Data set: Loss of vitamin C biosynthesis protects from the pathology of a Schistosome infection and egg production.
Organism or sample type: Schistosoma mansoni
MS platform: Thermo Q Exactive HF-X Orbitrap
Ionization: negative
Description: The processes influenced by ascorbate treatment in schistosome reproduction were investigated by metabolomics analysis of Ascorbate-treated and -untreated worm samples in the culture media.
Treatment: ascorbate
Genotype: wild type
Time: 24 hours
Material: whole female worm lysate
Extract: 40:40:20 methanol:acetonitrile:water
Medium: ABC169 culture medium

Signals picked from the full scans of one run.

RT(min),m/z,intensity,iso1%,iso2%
9.65,80.965,1.5e5,-,-
9.65,200.955,9.0e4,-,-
9.67,101.061,1.9e6,-,-
9.67,536.112,7.1e5,20,-
9.67,337.000,7.0e5,-,-
9.67,341.026,3.0e5,-,-
9.67,541.034,2.2e5,-,-
9.67,300.979,1.9e5,-,-
9.67,414.977,1.9e5,-,-
9.67,138.980,1.2e5,-,-
9.67,126.031,1.1e5,-,-
9.67,255.311,9.0e4,-,-
9.67,140.035,8.7e4,-,-
9.68,378.982,2.1e5,-,-
9.68,283.260,8.3e4,-,-
9.70,575.183,1.4e5,-,-
9.72,165.015,2.8e5,-,-
9.72,165.007,8.7e4,-,-
9.74,101.061,2.1e6,-,-
9.74,208.935,4.0e5,-,-
9.74,155.066,8.9e4,-,-
9.76,210.932,1.7e5,-,-
9.76,346.126,1.4e5,-,-
9.76,354.044,1.3e5,-,-
9.76,389.132,1.1e5,-,-
9.76,77.040,1.1e5,-,-
9.78,213.035,3.5e5,-,-
9.78,207.015,2.1e5,-,-
9.80,139.043,1.6e6,-,-
9.80,135.971,1.1e6,-,-
9.80,135.030,9.3e5,-,-
9.80,736.167,8.4e4,-,-
9.82,165.059,4.6e5,-,-
9.82,152.986,4.1e5,-,-
9.82,275.089,1.6e5,-,-
9.82,165.036,8.3e4,-,-
9.84,114.056,1.6e6,-,-
9.84,225.421,1.1e5,-,-
9.86,318.094,2.7e5,-,-
9.88,625.186,2.8e5,-,-
